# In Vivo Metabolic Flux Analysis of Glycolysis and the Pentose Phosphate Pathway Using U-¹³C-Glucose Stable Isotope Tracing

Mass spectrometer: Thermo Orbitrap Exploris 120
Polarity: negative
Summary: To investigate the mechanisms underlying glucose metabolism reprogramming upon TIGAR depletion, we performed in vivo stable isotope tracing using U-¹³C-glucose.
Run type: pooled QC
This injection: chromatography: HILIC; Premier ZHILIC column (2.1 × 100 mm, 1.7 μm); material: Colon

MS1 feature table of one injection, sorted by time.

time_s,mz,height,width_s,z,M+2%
318,296.008,2.7e5,8,-,-
318,427.014,2.4e5,3,-,-
318,442.988,2.3e5,3,-,-
318,515.055,2.1e5,2,-,-
318,691.026,1.8e5,2,-,-
318,478.984,1.7e5,2,-,-
318,492.063,1.4e5,3,-,-
318,408.006,1.4e5,4,-,-
318,333.059,2.1e5,2,-,-
319,117.929,3.4e5,10,-,-
319,119.017,1.4e5,22,-,-
319,678.820,1.4e5,10,1,-
319,304.115,5.6e5,3,1,-
319,239.034,5.2e5,3,1,-
319,520.059,2.7e5,2,-,-
319,326.097,1.3e5,2,-,-
320,71.014,5.8e5,3,-,-
320,112.040,5.5e5,3,-,-
320,371.071,4.3e5,2,-,-
320,329.060,3.4e5,3,1,-
320,261.016,2.5e5,3,-,-
320,70.030,1.9e5,2,-,-
320,211.966,1.4e5,2,-,-
320,96.993,1.9e5,3,-,-
320,271.972,1.7e5,3,-,-
320,196.023,1.4e5,2,-,-
320,175.038,1.4e5,3,-,-
320,679.322,1.3e5,7,-,-
321,134.895,1.1e6,11,-,-
321,135.895,1.3e5,11,-,-
321,160.061,1.4e6,3,1,-
321,182.043,4.5e5,3,-,-
321,136.892,3.5e5,11,-,-
321,142.051,2.4e5,3,-,-
321,198.017,1.9e5,3,-,-
321,116.072,1.5e5,4,-,-
321,197.986,1.5e5,2,-,-
321,264.046,1.3e5,3,-,-
322,382.100,1.1e6,2,1,-
322,323.146,6.9e5,3,1,-
322,663.048,7.5e5,3,1,6
322,141.017,6.8e5,17,-,-
322,195.906,6.4e5,4,1,-
322,337.078,6.0e5,4,1,-
322,272.883,4.9e5,4,-,-
322,154.947,3.5e5,5,-,-
322,192.911,2.4e5,4,-,-
322,172.958,2.2e5,6,-,-
322,236.953,2.1e5,4,-,-
322,154.062,2.0e5,6,-,-
322,196.903,2.0e5,4,-,-
322,685.030,1.7e5,3,1,-
322,114.934,1.4e5,4,-,-
323,161.046,2.3e5,3,-,-
323,166.984,1.4e5,8,-,-
323,272.089,2.5e5,4,-,-
323,227.937,2.0e5,2,-,-
323,412.032,1.9e5,2,-,-
323,166.996,1.4e5,2,-,-
324,200.950,1.3e6,2,-,-
324,117.019,7.4e5,1,-,-
324,73.029,6.0e5,2,-,-
324,156.960,3.4e5,2,-,-
324,226.929,2.3e5,2,-,-
324,244.939,2.3e5,2,-,-
324,368.882,2.2e5,1,-,-
324,480.183,2.2e5,3,-,-
324,333.059,2.1e5,3,-,-
324,85.004,5.0e5,26,-,-
324,253.009,1.5e5,1,-,-
324,422.954,1.4e5,1,-,-
324,365.002,1.4e6,2,-,-
324,93.021,1.1e6,2,-,-
324,391.032,9.4e5,3,-,-
324,212.963,8.3e5,2,-,-
324,537.016,7.5e5,2,-,-
324,409.043,6.4e5,6,-,-
324,363.033,5.0e5,3,-,-
324,380.976,4.8e5,2,-,-
324,752.060,3.6e5,2,-,-
324,209.030,3.0e5,5,-,-
324,552.989,2.9e5,2,-,-
324,495.042,2.8e5,2,-,-
324,248.984,2.6e5,2,-,-
324,84.991,2.3e5,1,-,-
324,135.042,2.1e5,2,-,-
324,96.020,1.9e5,2,-,-
324,222.911,1.5e5,2,-,-
324,168.981,1.4e5,4,-,-
324,381.044,1.3e5,2,-,-
325,258.038,1.2e6,3,-,-
325,234.910,1.1e6,2,-,-
325,250.972,7.9e5,2,-,-
325,272.930,7.4e5,3,-,-
325,384.975,7.3e5,2,-,-
325,303.048,7.3e5,2,-,-
325,197.895,5.2e5,5,-,-
325,502.912,3.6e5,2,-,-
325,423.007,3.3e5,3,-,-
325,298.024,3.1e5,5,-,-
